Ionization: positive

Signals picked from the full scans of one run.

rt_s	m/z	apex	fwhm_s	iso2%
949	554.435	7.7e1	3	-
949	556.561	5.6e1	8	-
949	444.336	5.2e1	11	-
949	485.475	5.1e1	12	-
949	718.680	4.3e1	4	-
949	412.375	4.2e1	6	-
950	544.471	1.2e2	3	-
950	397.205	9.8e1	4	-
950	638.617	9.4e1	6	-
950	660.615	9.2e1	10	-
950	447.351	8.3e1	20	-
950	515.411	7.8e1	9	-
950	625.494	6.6e1	3	-
950	433.333	6.4e1	4	-
950	569.455	6.1e1	9	-
950	245.882	5.6e1	9	-
950	149.022	5.5e1	12	-
950	396.215	5.4e1	4	-
950	489.320	5.0e1	3	-
950	405.324	3.6e1	8	-
950	468.435	1.3e2	8	-
950	624.606	1.1e2	5	-
950	587.499	1.1e2	6	-
950	465.395	1.1e2	5	-
950	512.392	1.0e2	9	-
950	505.430	1.0e2	24	-
950	243.883	9.0e1	9	-
950	543.434	8.2e1	8	-
950	409.338	5.9e1	9	-
950	656.594	5.5e1	6	-
950	774.563	3.4e1	3	-
950	598.613	3.4e1	3	-
951	619.571	9.5e1	4	-
951	595.573	7.9e1	6	-
951	338.335	7.9e1	12	-
951	674.619	7.7e1	6	-
951	698.588	6.6e1	11	-
951	687.609	5.3e1	6	-
951	249.182	4.0e1	6	-
951	354.190	3.5e1	4	-
951	445.317	1.4e2	11	-
951	553.532	1.3e2	5	-
951	567.550	1.3e2	7	-
951	622.599	1.3e2	14	-
951	438.378	1.3e2	33	-
951	452.393	1.2e2	29	-
951	581.554	1.2e2	14	-
951	612.518	1.1e2	10	-
951	410.913	9.3e1	9	-
951	631.574	6.1e1	5	-
951	352.286	4.2e1	4	-
951	525.388	3.8e1	7	-
951	375.260	3.7e1	5	-
952	558.480	1.4e2	51	-
952	530.446	1.4e2	35	-
952	424.355	1.3e2	39	-
952	423.339	1.1e2	10	-
952	555.541	9.9e1	9	-
952	479.415	9.4e1	5	-
952	436.366	8.8e1	7	-
952	626.534	8.7e1	3	-
952	688.648	7.4e1	15	-
952	554.428	6.4e1	15	-
952	377.293	6.3e1	6	-
952	460.358	5.7e1	4	-
952	469.442	5.1e1	6	-
952	661.625	4.9e1	4	-
952	742.593	4.6e1	6	-
952	714.664	3.6e1	5	-
952	724.639	3.5e1	5	-
952	591.544	1.4e2	24	-
952	607.568	1.2e2	26	-
952	465.384	9.5e1	4	-
952	449.369	8.4e1	13	-
952	467.417	7.8e1	5	-
952	616.435	6.7e1	10	-
952	471.454	5.6e1	4	-
953	582.569	1.3e2	16	-
953	658.499	1.3e2	4	-
953	542.432	1.2e2	6	-
953	561.501	1.1e2	5	-
953	453.399	8.1e1	8	-
953	456.437	7.4e1	10	-
953	380.319	7.3e1	5	-
953	686.523	7.1e1	4	-
953	391.275	6.8e1	5	-
953	663.442	5.7e1	7	-
953	486.482	4.7e1	5	-
953	744.551	4.6e1	6	-
953	678.231	4.5e1	16	-
953	539.522	1.4e2	8	-
953	511.490	1.1e2	8	-
953	470.450	1.1e2	22	-
953	599.490	9.6e1	5	-
953	644.589	8.8e1	5	-
953	609.590	8.4e1	16	-
953	459.340	7.0e1	5	-
953	643.559	7.0e1	4	-
953	672.614	6.1e1	5	-
953	397.332	5.6e1	7	-
953	651.641	5.5e1	5	-
953	702.653	5.2e1	7	-
953	611.505	4.6e1	5	-
953	638.520	4.5e1	8	-
953	141.960	4.3e1	4	-
953	716.509	4.1e1	4	-
954	513.501	8.6e1	13	-
954	684.584	8.1e1	4	-
954	422.357	7.9e1	10	-
954	363.260	7.3e1	7	-
954	415.287	6.0e1	8	-
954	514.411	5.7e1	6	-
954	583.464	5.3e1	3	-
954	704.508	4.8e1	2	-
954	472.471	4.4e1	7	-
954	593.555	1.3e2	31	-
954	605.559	1.0e2	4	-
954	485.367	9.9e1	7	-
954	587.499	9.8e1	5	-
954	621.587	8.6e1	11	-
954	473.354	8.4e1	5	-
954	555.553	8.0e1	7	-
954	426.389	5.6e1	7	-
954	384.333	3.9e1	5	-
954	718.698	3.5e1	5	-
955	450.387	1.1e2	20	-
955	626.545	1.0e2	5	-
955	489.402	7.8e1	9	-
955	649.611	7.4e1	16	-
955	291.249	5.9e1	14	-
955	511.481	1.3e2	16	-
955	557.443	8.3e1	4	-
955	664.646	7.3e1	4	-
955	448.367	7.1e1	13	-
955	425.366	7.0e1	4	-
955	503.416	6.9e1	4	-
955	540.423	6.6e1	7	-
955	397.326	5.7e1	7	-
956	519.449	1.1e2	14	-
956	712.600	5.7e1	4	-
956	354.280	5.5e1	21	-
956	1118.362	4.1e1	3	-
956	731.551	3.5e1	2	-
956	646.601	1.1e2	6	-
956	674.626	9.0e1	7	-
956	670.583	8.1e1	9	-
956	690.660	6.9e1	18	-
956	597.486	6.6e1	5	-
956	513.508	5.6e1	5	-
956	336.291	4.8e1	6	-
956	215.124	3.4e1	5	-
957	516.438	9.7e1	10	-
957	481.431	9.6e1	10	-
957	477.397	9.5e1	31	-
957	514.430	7.4e1	6	-
957	500.497	7.2e1	14	-
957	661.608	6.6e1	11	-
957	313.233	6.2e1	14	-
957	583.580	6.0e1	8	-
957	666.663	5.6e1	8	-
957	353.282	5.5e1	3	-
957	667.557	4.7e1	6	-
957	419.319	4.5e1	3	-
957	525.504	1.3e2	4	-
957	495.452	1.1e2	7	-
957	479.419	8.9e1	7	-
957	476.401	8.6e1	21	-
957	391.279	7.7e1	11	-
957	647.593	7.4e1	3	-
957	515.415	7.3e1	4	-
957	371.268	6.3e1	6	-
957	686.621	6.1e1	3	-
957	513.501	4.9e1	4	-
957	245.878	4.8e1	6	-
957	586.416	4.7e1	5	-
957	686.174	3.4e1	7	-
958	571.459	1.3e2	11	-
958	600.518	1.2e2	8	-
958	698.587	7.3e1	3	-
958	623.603	7.0e1	4	-
958	499.378	6.8e1	7	-
958	703.519	6.1e1	5	-
958	409.347	5.0e1	9	-
958	285.295	4.8e1	6	-
958	591.537	1.4e2	7	-
958	553.532	1.3e2	5	-
958	589.517	1.3e2	13	-
958	624.601	1.3e2	4	-
958	433.334	6.9e1	16	-
958	668.586	6.9e1	5	-
958	471.346	5.3e1	3	-
958	434.356	5.0e1	6	-
958	352.299	4.9e1	6	-
958	217.105	4.9e1	6	-
958	677.652	4.4e1	4	-
958	392.292	3.9e1	3	-
958	629.450	3.7e1	5	-
958	413.368	3.6e1	5	-
959	499.387	8.8e1	20	-
959	555.435	5.3e1	5	-
